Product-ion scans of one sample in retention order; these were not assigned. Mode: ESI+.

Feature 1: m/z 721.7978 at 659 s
99.0768; 2
115.0713; 3
117.0867; 4
133.0807; 3
175.1289; 3
233.1689; 4
373.2233; 2
377.2046; 2
388.2319; 2
389.2328; 2
395.2399; 2
403.2400; 2
405.2303; 2
417.2472; 3
419.2494; 3
424.2631; 2
431.2591; 2
432.2574; 2
433.2613; 2
446.2724; 4
447.2750; 2
453.2822; 2
461.2746; 2
467.2970; 2
475.2915; 2
490.2983; 2
497.3098; 2
505.3156; 2
562.3492; 2
563.3539; 3
593.3645; 2
673.1042; 3
679.4379; 2
695.4253; 2
709.4495; 2
721.7962; 100

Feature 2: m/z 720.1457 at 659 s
89.0561; 32
99.0774; 56
115.0728; 39
117.0880; 83
133.0808; 39
157.1155; 59
175.1268; 100
186.1185; 37
233.1689; 40
389.2404; 43
395.2410; 42
403.2367; 33
405.2293; 46
417.2518; 35
433.2632; 33
446.2723; 45
453.2752; 33
468.2846; 30
475.2908; 33
490.2913; 30
491.3010; 46
505.3146; 30
521.3162; 34
535.3230; 39
579.3478; 32
593.3602; 32
607.3889; 30
621.3937; 35
637.3954; 31
651.4068; 30
665.4236; 31
709.4492; 53
716.7910; 82
717.1229; 100
717.4584; 69
717.8010; 38

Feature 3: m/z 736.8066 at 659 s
87.0415; 3
89.0558; 2
99.0758; 4
115.0709; 4
117.0862; 9
133.0814; 4
157.1175; 5
173.0919; 2
175.1266; 5
177.1064; 3
233.1660; 4
389.2377; 4
396.2322; 2
403.2405; 3
409.2537; 2
425.2460; 2
432.2580; 3
438.2720; 2
447.2769; 5
454.2673; 3
461.2776; 3
479.2638; 2
483.2912; 3
483.7899; 3
490.2976; 2
505.3163; 4
512.3078; 3
541.3275; 3
563.3580; 4
570.3460; 3
621.3971; 3
653.3900; 3
679.4394; 5
687.4412; 3
711.4310; 3
736.8063; 100

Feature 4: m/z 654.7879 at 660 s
99.0769; 46
115.0704; 43
117.0865; 100
157.1157; 48
175.1275; 53
186.1187; 32
233.1657; 38
313.1898; 32
351.2150; 33
361.2053; 54
375.2216; 35
389.2368; 81
395.2380; 55
395.7421; 34
409.2489; 41
419.2466; 69
424.2599; 67
424.7607; 36
438.2749; 41
447.2789; 77
453.2780; 69
453.7810; 33
467.2927; 41
477.2872; 94
482.2967; 62
491.3022; 42
505.3159; 55
511.3181; 49
535.3262; 59
540.3364; 34
563.3571; 74
593.3664; 55
594.3660; 36
621.3965; 70
651.4090; 69
652.4134; 35

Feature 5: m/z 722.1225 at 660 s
87.0389; 4
89.0550; 3
99.0759; 3
115.0690; 3
117.0851; 6
133.0792; 3
157.1142; 4
175.1251; 5
313.1880; 2
361.2043; 2
373.2215; 3
374.2112; 4
375.2157; 2
389.2342; 3
409.2496; 5
410.2409; 2
419.2421; 3
424.2550; 3
433.2552; 2
438.2682; 2
439.2552; 2
439.7604; 3
446.2635; 3
447.2710; 3
461.2715; 3
467.2900; 2
468.2798; 3
490.2843; 3
491.2947; 4
505.3134; 4
519.3082; 2
563.3511; 4
593.3645; 3
621.3901; 4
679.4307; 4
722.1245; 100

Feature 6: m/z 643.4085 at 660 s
87.0413; 2
115.0694; 2
117.0853; 5
175.1255; 4
313.1868; 2
351.2115; 2
371.2189; 2
373.2192; 3
375.2170; 3
380.2295; 3
389.2348; 3
402.2443; 3
402.7451; 2
409.2519; 3
431.2611; 3
433.2590; 4
438.2668; 4
445.2545; 2
447.2716; 5
460.2808; 3
467.2861; 2
489.8063; 2
491.2976; 3
505.3095; 5
506.3131; 2
549.3323; 4
563.3506; 4
607.3820; 3
621.3855; 3
640.3956; 2
641.3902; 2
643.4073; 100

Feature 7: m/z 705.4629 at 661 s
81.0277; 9
87.0391; 9
99.0762; 11
115.0711; 13
117.0853; 25
133.0783; 10
157.1153; 13
175.1251; 19
177.1060; 10
361.2033; 15
366.2117; 10
389.2336; 9
395.2327; 11
395.7353; 11
405.2269; 12
410.2352; 12
419.2437; 14
424.2564; 14
433.2541; 13
439.2586; 11
453.2747; 16
482.2946; 10
491.2992; 11
497.2995; 11
505.3090; 9
535.3194; 10
593.3623; 18
621.3926; 11
637.3840; 9
651.4038; 11
687.4286; 15
702.1091; 56
702.4449; 100
702.7735; 55
703.1077; 27
703.4452; 10

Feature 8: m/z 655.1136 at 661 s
87.0396; 35
99.0750; 36
115.0710; 29
117.0851; 72
157.1141; 40
175.1239; 56
186.1162; 35
233.1658; 36
351.2062; 31
361.2009; 55
366.2157; 28
380.2312; 37
389.2338; 100
395.2365; 56
409.2433; 33
419.2405; 65
424.2521; 55
424.7570; 33
433.2563; 30
438.2675; 55
447.2734; 86
453.2712; 52
467.2880; 37
477.2796; 72
482.2937; 35
491.2967; 41
505.3159; 73
511.3134; 34
511.8160; 29
535.3259; 44
563.3477; 61
593.3586; 59
621.3871; 86
651.4024; 46
652.4009; 28
653.4036; 29

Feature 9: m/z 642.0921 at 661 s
81.0264; 38
117.0847; 100
157.0957; 51
157.1145; 38
175.1247; 66
186.1154; 47
233.1657; 48
313.1862; 38
315.1839; 32
371.2220; 34
375.2189; 60
380.2265; 33
389.2312; 80
402.2401; 48
409.2481; 49
429.2626; 34
431.2584; 80
431.7628; 32
433.2587; 70
438.2710; 41
447.2745; 96
460.2841; 49
467.2915; 37
489.2987; 50
489.8030; 33
491.2990; 51
505.3120; 58
518.3161; 32
549.3336; 52
563.3494; 61
607.3760; 71
621.3896; 82
638.6422; 61
638.7355; 40
639.0675; 35
639.4050; 36

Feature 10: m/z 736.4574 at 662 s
87.0383; 3
99.0738; 3
115.0682; 2
117.0849; 6
133.0783; 3
157.0965; 3
157.1132; 3
175.1235; 4
233.1631; 2
305.1391; 2
363.1825; 2
367.2002; 3
389.2290; 5
396.2249; 2
409.2498; 3
425.2391; 3
425.7398; 2
432.2487; 2
433.2509; 2
438.2680; 3
438.7675; 2
447.2696; 5
454.2590; 4
467.2844; 2
483.2792; 3
505.3082; 3
512.3004; 3
525.3248; 2
541.3175; 3
541.8197; 2
563.3488; 3
570.3416; 2
621.3838; 4
679.4276; 4
711.4108; 3
736.4579; 100

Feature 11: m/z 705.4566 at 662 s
87.0378; 25
99.0737; 30
115.0679; 32
117.0852; 84
133.0808; 26
157.1136; 50
175.1243; 51
233.1633; 30
373.2224; 26
381.2182; 26
389.2312; 33
391.2091; 27
405.2281; 24
410.2352; 45
417.2472; 30
419.2397; 28
424.2489; 40
433.2515; 25
438.2637; 38
439.2529; 32
446.2611; 25
447.2700; 45
468.2703; 48
477.2765; 32
482.2891; 32
505.2993; 42
555.3361; 25
563.3464; 34
593.3527; 26
607.3697; 25
665.4099; 25
679.4210; 37
702.0980; 55
702.4380; 100
702.7693; 72
703.1105; 34

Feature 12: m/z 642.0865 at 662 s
99.0751; 56
117.0836; 88
157.0952; 37
157.1163; 31
175.1234; 75
233.1623; 60
331.1933; 46
373.2217; 52
375.2177; 64
380.2287; 42
389.2318; 94
402.2396; 76
431.2612; 53
433.2552; 76
438.2676; 50
438.7688; 33
447.2682; 100
460.2748; 54
467.2844; 70
489.2951; 48
491.2902; 65
505.3087; 81
506.3047; 40
549.3315; 86
563.3478; 75
607.3732; 61
621.3884; 72
638.6379; 38
639.0796; 33

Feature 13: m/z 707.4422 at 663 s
87.0388; 3
99.0736; 5
117.0824; 5
133.0778; 2
157.1126; 3
175.1226; 4
177.1047; 3
186.1171; 3
233.1622; 3
361.2053; 2
388.2232; 3
389.2361; 3
409.2435; 3
410.2346; 4
419.2408; 2
424.2497; 3
431.2622; 3
438.2661; 3
439.2566; 3
446.2665; 3
447.2688; 4
449.2507; 4
468.2715; 3
468.7747; 4
477.2851; 3
491.2913; 3
496.3014; 3
497.2999; 4
505.3059; 4
526.3113; 3
526.8185; 3
563.3494; 3
621.3828; 4
658.4101; 3
679.4285; 4
707.4441; 100

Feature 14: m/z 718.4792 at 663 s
99.0740; 53
115.0688; 56
117.0846; 98
133.0797; 47
151.0770; 54
157.1160; 42
175.1241; 100
177.1050; 39
233.1624; 41
377.1967; 38
380.2272; 32
389.2293; 82
403.2278; 37
409.2454; 56
432.2468; 48
433.2575; 32
435.2343; 36
438.2655; 39
447.2684; 77
461.2676; 59
467.2840; 32
490.2876; 54
491.2941; 36
496.3004; 38
505.3069; 49
519.3060; 32
548.3259; 50
549.3325; 32
563.3453; 44
577.8480; 33
621.3845; 67
667.3918; 42
679.4280; 43
716.1049; 54
716.4384; 95
716.7763; 72

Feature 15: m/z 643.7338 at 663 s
115.0688; 2
117.0838; 4
157.1141; 1
175.1223; 2
179.1045; 2
313.1810; 2
351.2065; 2
371.2149; 1
373.2185; 2
375.2134; 2
380.2238; 3
389.2281; 4
402.2362; 2
409.2423; 3
431.2543; 2
433.2520; 3
438.2639; 3
438.7653; 1
447.2646; 4
460.2760; 3
460.7784; 2
467.2822; 2
489.2884; 3
489.8000; 2
491.2893; 4
505.3054; 4
518.3139; 2
549.3271; 2
563.3419; 4
607.3647; 3
608.3685; 1
621.3804; 3
622.3851; 1
643.7341; 100

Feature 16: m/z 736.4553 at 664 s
99.0735; 3
115.0675; 3
117.0836; 6
133.0764; 3
157.1149; 3
173.0897; 3
175.1212; 4
215.1305; 2
305.1376; 2
363.1776; 3
367.1978; 3
371.2195; 2
380.2222; 2
389.2301; 4
396.2192; 3
409.2430; 2
421.2170; 3
425.2330; 3
431.2580; 3
438.2637; 5
447.2701; 5
454.2577; 5
467.2844; 2
483.2794; 4
496.3047; 2
505.3044; 5
512.2961; 3
541.8187; 2
563.3425; 5
570.8294; 2
595.3270; 2
621.3820; 3
653.3659; 3
679.4199; 5
711.4094; 2
736.4545; 100

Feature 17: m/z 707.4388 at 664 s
99.0745; 3
115.0682; 3
117.0843; 5
157.0948; 3
175.1230; 6
380.2250; 3
381.2150; 3
388.2201; 4
389.2299; 4
395.2281; 3
405.2231; 3
409.2431; 3
410.2321; 4
417.2448; 3
431.2509; 3
438.2561; 4
439.2514; 5
446.2606; 3
447.2670; 5
449.2480; 3
467.2862; 3
468.2753; 3
475.2816; 4
482.2889; 3
491.2920; 3
497.7929; 3
504.2934; 3
505.2998; 4
526.3079; 3
563.3444; 3
621.3810; 4
637.3810; 3
679.4216; 5
681.4064; 3
695.4191; 3
707.4388; 100

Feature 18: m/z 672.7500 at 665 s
99.0751; 4
115.0679; 6
117.0841; 8
157.1145; 3
330.1819; 3
359.2034; 3
380.2249; 3
388.2215; 5
389.2251; 6
405.2212; 3
409.2408; 5
417.2417; 4
445.2534; 4
446.2664; 3
447.2658; 6
453.2678; 4
463.2610; 4
467.2842; 4
475.2799; 3
504.3003; 5
505.3034; 4
521.3014; 3
533.3168; 3
561.3289; 3
563.3489; 3
579.3384; 3
621.3782; 5
637.3818; 3
640.3898; 3
672.7488; 100

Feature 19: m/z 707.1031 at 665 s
89.0529; 2
99.0740; 3
115.0673; 3
117.0843; 4
133.0773; 2
157.1122; 3
175.1227; 3
186.1123; 2
233.1623; 2
313.1798; 2
375.2121; 2
381.2140; 2
389.2281; 2
391.2083; 2
402.2333; 2
409.2426; 2
410.2311; 3
431.2543; 2
433.2514; 2
438.2612; 2
439.2516; 2
446.2591; 2
447.2648; 3
449.2492; 2
467.2837; 2
468.2730; 3
496.2946; 2
497.2924; 2
505.3024; 3
563.3402; 3
607.3621; 2
621.3834; 3
623.3593; 2
679.4198; 3
681.3990; 2
707.1020; 100

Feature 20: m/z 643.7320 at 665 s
117.0826; 3
175.1219; 2
233.1613; 2
335.1918; 2
351.2045; 2
371.2175; 1
373.2135; 2
375.2136; 3
380.2213; 2
380.7239; 2
389.2254; 3
402.2348; 3
409.2432; 2
431.2520; 2
433.2519; 4
434.2542; 1
438.2628; 3
447.2640; 4
460.2708; 2
467.2789; 2
489.2924; 2
491.2865; 3
496.2990; 2
505.3042; 3
518.3138; 2
549.3231; 2
563.3423; 2
607.3609; 2
621.3805; 3
622.3842; 2
643.7311; 100

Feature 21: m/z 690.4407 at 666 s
99.0730; 30
115.0672; 25
117.0843; 76
133.0772; 21
157.1138; 22
175.1225; 58
186.1142; 21
190.8892; 38
380.2217; 22
388.2191; 32
389.2248; 35
409.2476; 24
417.2397; 34
417.7419; 21
433.2452; 27
438.2618; 22
445.2524; 21
446.2579; 27
447.2673; 50
453.2643; 19
463.2610; 27
475.2814; 35
503.2938; 28
504.2950; 23
505.3015; 48
549.3210; 21
563.3419; 44
607.3644; 23
621.3777; 34
637.3718; 43
651.3870; 25
679.4183; 28
687.4192; 84
687.7534; 100
688.0900; 63
688.4213; 25

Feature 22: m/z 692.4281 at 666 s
99.0738; 2
115.0666; 2
117.0837; 4
157.1148; 2
175.1220; 2
190.8905; 4
233.1590; 2
359.2021; 2
380.2196; 2
388.2247; 2
389.2284; 3
395.2296; 2
405.2174; 3
409.2480; 2
417.2379; 3
431.2480; 2
433.2470; 2
446.2562; 3
447.2650; 4
463.2621; 2
467.2829; 2
475.2707; 2
475.7751; 2
491.2837; 2
496.3018; 2
504.3004; 3
505.3038; 2
549.3225; 2
562.3317; 2
563.3499; 2
593.3488; 2
621.3784; 2
637.3743; 2
665.4010; 2
679.4135; 3
692.4271; 100

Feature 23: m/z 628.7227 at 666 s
99.0736; 2
115.0683; 2
117.0819; 3
157.0944; 2
157.1114; 2
175.1220; 3
186.1126; 3
233.1604; 2
313.1768; 2
331.1900; 2
342.1992; 2
351.1991; 1
371.2199; 2
380.2261; 4
389.2246; 6
409.2437; 4
409.7486; 3
438.2630; 3
438.7577; 2
447.2644; 7
448.2674; 2
467.2776; 4
467.7823; 3
487.2970; 2
496.3010; 2
503.2915; 2
505.2997; 5
506.3054; 2
525.3213; 2
563.3377; 4
564.3450; 2
621.3777; 5
622.3874; 2
628.7228; 100

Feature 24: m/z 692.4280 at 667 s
87.0375; 2
99.0736; 2
117.0838; 5
133.0789; 2
157.1129; 2
175.1237; 3
190.8910; 2
347.1829; 2
359.2023; 2
389.2269; 4
395.2302; 2
402.2333; 1
409.2435; 2
417.2354; 3
419.2380; 2
424.2500; 2
433.2508; 2
438.2600; 2
446.2572; 2
446.7643; 2
447.2665; 4
463.2617; 2
467.2817; 2
475.2765; 2
491.2901; 2
504.2956; 2
505.3044; 4
521.2960; 2
533.3130; 2
563.3434; 2
579.3380; 2
593.3498; 2
621.3801; 2
637.3701; 2
679.4182; 3
692.4278; 100

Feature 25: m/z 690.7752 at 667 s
99.0738; 48
117.0835; 83
133.0774; 47
175.1225; 90
186.1134; 41
190.8916; 54
191.1170; 35
233.1612; 44
313.1796; 37
388.2221; 36
389.2259; 66
405.2214; 35
409.2401; 50
417.2409; 40
431.2549; 41
433.2435; 35
446.2614; 52
447.2673; 55
463.2582; 51
475.2768; 49
477.2773; 36
482.2859; 36
504.2939; 44
505.3013; 97
521.2958; 34
533.3138; 52
563.3378; 60
579.3318; 33
621.3796; 56
651.3851; 39
665.4061; 37
679.4211; 44
687.4199; 47
687.7589; 100
688.0925; 57
688.4203; 43

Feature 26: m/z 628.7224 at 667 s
99.0752; 2
115.0676; 2
117.0828; 4
157.0942; 2
175.1237; 4
186.1127; 2
233.1594; 2
313.1830; 2
331.1889; 3
351.2045; 2
371.2179; 2
380.2244; 3
380.7235; 1
389.2281; 6
409.2424; 5
409.7445; 2
438.2599; 3
438.7606; 2
447.2665; 7
448.2737; 2
467.2810; 5
467.7803; 1
496.3012; 3
496.7981; 2
503.2921; 1
505.3013; 6
525.8179; 1
563.3419; 6
564.3408; 2
621.3771; 7
622.3807; 2
628.7230; 100

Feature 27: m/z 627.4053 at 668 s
117.0831; 61
157.0951; 31
157.1107; 20
175.1218; 28
186.1121; 33
233.1596; 33
313.1818; 40
331.1884; 34
351.2056; 20
371.2209; 25
380.2216; 49
380.7267; 23
389.2272; 70
409.2426; 56
409.7433; 32
429.2572; 23
438.2630; 50
438.7649; 28
445.2506; 23
447.2655; 100
448.2703; 25
467.2827; 37
467.7811; 27
496.3019; 28
505.3025; 88
506.3079; 33
525.3194; 27
563.3400; 78
564.3464; 19
621.3778; 81
622.3814; 22
624.0588; 20
624.3871; 35
624.7234; 17

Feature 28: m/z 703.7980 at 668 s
89.0530; 30
99.0737; 45
115.0680; 33
117.0833; 100
133.0782; 37
157.1125; 54
175.1215; 81
233.1590; 32
352.1929; 34
380.2215; 46
389.2268; 65
391.2054; 36
409.2414; 54
410.2304; 67
438.2601; 40
439.2507; 57
439.7565; 29
447.2639; 65
449.2416; 43
467.2791; 27
468.2715; 76
468.7739; 29
496.2998; 30
497.2902; 64
505.3046; 55
507.2820; 41
526.3120; 45
563.3401; 72
565.3232; 32
621.3762; 64
623.3602; 42
679.4189; 61
681.4042; 49
701.4207; 46
701.7567; 64
702.0945; 44

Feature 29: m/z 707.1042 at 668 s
87.0375; 2
99.0737; 3
117.0834; 4
157.1125; 2
175.1233; 4
186.1133; 2
233.1608; 2
352.1963; 2
380.2228; 2
381.2103; 2
389.2259; 3
391.2051; 2
409.2440; 3
409.7440; 2
410.2324; 3
410.7373; 2
438.2626; 2
439.2545; 3
446.2595; 2
447.2680; 4
449.2471; 2
467.2827; 3
468.2702; 3
468.7736; 2
497.2947; 2
505.3043; 3
507.2822; 2
526.3132; 3
555.3330; 2
563.3458; 3
565.3259; 2
584.3478; 2
621.3836; 4
679.4207; 3
681.4016; 3
707.1049; 100

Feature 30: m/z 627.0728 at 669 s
115.0676; 19
117.0838; 41
157.0944; 33
157.1119; 16
175.1242; 35
186.1135; 29
215.1336; 17
233.1602; 28
313.1815; 27
331.1876; 31
351.2074; 37
371.2162; 25
380.2256; 39
380.7263; 24
389.2286; 70
390.2309; 16
409.2422; 41
409.7430; 35
438.2643; 58
438.7632; 23
447.2668; 100
448.2646; 20
467.2831; 43
467.7849; 22
496.3007; 48
496.8038; 20
505.3053; 75
506.3051; 18
525.3170; 26
563.3438; 77
564.3440; 25
621.3833; 72
622.3889; 27

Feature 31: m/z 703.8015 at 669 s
89.0545; 36
99.0743; 52
117.0842; 71
157.1137; 68
175.1223; 100
186.1135; 42
233.1605; 55
313.1794; 38
333.1672; 49
352.1906; 40
380.2254; 48
381.2157; 50
389.2287; 57
391.2105; 48
409.2396; 44
410.2321; 59
438.2644; 44
439.2555; 59
447.2688; 93
449.2465; 41
468.2745; 61
497.2939; 79
505.3058; 66
507.2827; 50
526.3179; 68
563.3425; 76
565.3336; 42
584.3477; 37
621.3785; 87
623.3654; 49
677.7490; 45
679.4244; 51
681.3994; 62
701.4318; 51
701.7620; 84
702.0947; 59

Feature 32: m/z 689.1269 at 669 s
99.0740; 49
117.0843; 100
157.1102; 65
175.1224; 61
186.1142; 37
190.8908; 38
233.1605; 52
375.2130; 35
380.2244; 40
388.2231; 52
389.2262; 51
402.2366; 36
405.2213; 49
409.2435; 44
417.2411; 60
433.2521; 42
438.2624; 42
446.2606; 74
447.2676; 97
463.2611; 50
467.2831; 47
475.2812; 48
475.7807; 41
504.2980; 45
504.8043; 37
505.3079; 58
521.3016; 44
533.3221; 36
563.3417; 86
579.3414; 42
621.3832; 78
637.3724; 52
679.4194; 75
680.4286; 36
687.4171; 44

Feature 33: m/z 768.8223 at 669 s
87.0389; 44
89.0545; 34
99.0736; 73
115.0682; 69
117.0847; 100
133.0759; 62
157.1126; 65
158.9550; 33
175.1217; 98
197.1042; 41
226.9400; 41
233.1598; 31
291.1991; 33
389.2193; 35
419.2447; 34
424.2498; 38
439.2575; 42
447.2521; 31
454.2599; 35
461.7644; 47
475.2792; 40
505.2955; 38
579.3382; 40
621.3790; 34
679.4233; 38
692.1043; 34
692.4267; 39
692.7744; 40
695.4121; 41
709.4189; 34
723.4452; 34
739.4372; 39
765.4780; 78
765.8038; 74
766.1396; 78
766.4691; 46

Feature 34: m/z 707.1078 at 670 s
99.0738; 3
117.0841; 5
133.0783; 2
157.1141; 2
175.1244; 3
313.1819; 2
351.2055; 2
380.2269; 2
381.2160; 3
389.2273; 3
391.2066; 2
409.2413; 3
410.2349; 3
438.2663; 2
439.2564; 4
439.7522; 2
447.2689; 3
449.2453; 2
467.2789; 2
468.2796; 4
468.7755; 2
489.2966; 2
496.3007; 3
497.2962; 3
497.8021; 2
505.3113; 3
507.2844; 2
526.3190; 3
526.8152; 2
563.3417; 2
565.3239; 2
621.3879; 3
623.3712; 2
679.4260; 4
681.4079; 2
707.1085; 100

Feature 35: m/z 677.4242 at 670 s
87.0384; 2
99.0739; 2
115.0675; 2
117.0832; 4
147.0932; 2
157.1147; 3
175.1213; 2
361.2001; 3
366.2107; 2
380.2238; 2
389.2304; 3
395.2307; 4
409.2488; 3
419.2420; 4
424.2493; 5
433.2534; 2
438.2640; 2
447.2696; 4
453.2682; 5
453.7740; 2
467.2823; 3
477.2805; 3
482.2889; 4
482.7878; 3
496.3070; 2
505.3081; 4
535.3224; 2
540.3287; 2
563.3507; 4
593.3538; 2
621.3790; 4
651.3914; 2
674.9057; 2
675.1551; 2
675.4056; 2
677.4234; 100

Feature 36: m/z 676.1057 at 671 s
87.0391; 29
99.0742; 32
115.0682; 33
117.0850; 64
157.1110; 31
175.1231; 43
186.1150; 29
233.1619; 43
361.2039; 61
389.2307; 57
395.2335; 47
409.2451; 57
409.7487; 28
419.2373; 70
424.2483; 40
438.2675; 25
447.2649; 64
453.2694; 39
453.7729; 31
467.2812; 29
477.2759; 66
482.2870; 46
505.3059; 50
511.3085; 32
511.8099; 29
535.3143; 54
563.3451; 54
593.3572; 48
621.3835; 55
651.3954; 42
672.7592; 56
673.0882; 100
673.4202; 57
673.7534; 41

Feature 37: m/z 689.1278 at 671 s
87.0396; 32
99.0748; 32
115.0688; 38
117.0838; 98
133.0786; 52
175.1239; 77
215.1327; 30
233.1627; 45
313.1820; 41
351.2061; 32
380.2250; 46
388.2220; 49
389.2319; 79
405.2248; 69
409.2480; 54
417.2411; 54
438.2637; 49
446.2628; 54
447.2696; 98
463.2618; 63
467.2852; 55
475.2802; 76
496.3025; 46
503.2934; 31
504.3008; 49
505.3065; 100
521.3072; 41
562.3353; 35
563.3450; 66
579.3420; 39
621.3900; 52
637.3785; 60
679.4232; 71
687.0889; 44
687.4234; 57

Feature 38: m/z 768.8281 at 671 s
87.0378; 25
89.0547; 36
99.0756; 40
117.0850; 100
133.0791; 28
157.1155; 62
166.0791; 27
175.1258; 70
219.1435; 27
226.9420; 44
233.1624; 33
349.1660; 41
389.2260; 37
403.2258; 28
418.2371; 34
431.2546; 25
433.2536; 39
446.2601; 35
447.2649; 39
475.2769; 46
476.2776; 25
483.2768; 34
504.3031; 32
505.2958; 46
563.3368; 42
621.3862; 37
637.3828; 27
679.4224; 39
679.9073; 25
680.4174; 25
697.4049; 28
723.4367; 26
765.1414; 45
765.4633; 51
765.8127; 67
766.1470; 36

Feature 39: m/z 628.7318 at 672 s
115.0694; 1
117.0851; 4
157.1126; 1
175.1238; 3
186.1147; 2
233.1645; 1
273.1736; 1
313.1848; 2
331.1910; 2
351.2103; 2
371.2253; 2
380.2275; 3
380.7319; 2
389.2336; 7
390.2348; 1
409.2477; 4
409.7518; 1
429.2619; 1
438.2676; 5
438.7704; 2
447.2708; 8
448.2742; 2
467.2864; 4
467.7900; 1
496.3068; 3
505.3098; 6
506.3122; 1
525.3269; 2
563.3497; 6
564.3534; 2
621.3891; 6
622.3941; 2
628.7324; 100

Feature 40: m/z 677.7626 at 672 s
99.0748; 2
117.0867; 2
157.1139; 2
175.1239; 2
233.1621; 2
313.1836; 1
361.2020; 2
366.2122; 2
371.2233; 1
380.2291; 2
389.2339; 3
395.2358; 2
409.2493; 4
419.2447; 3
424.2531; 3
433.2576; 2
438.2662; 3
447.2732; 4
453.2734; 2
453.7766; 2
467.2787; 2
477.2808; 3
482.2881; 3
496.3106; 2
505.3103; 3
511.3140; 2
535.3262; 2
540.3300; 2
563.3476; 4
569.3505; 2
593.3583; 3
621.3893; 3
651.3959; 3
677.7628; 100

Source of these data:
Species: Rattus norvegicus
MS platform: impact
Material: cecal content
Method: C18 reversed-phase UHPLC, positive mode, Bruker maXis Impact
Tags: GNPS, Metabolomics
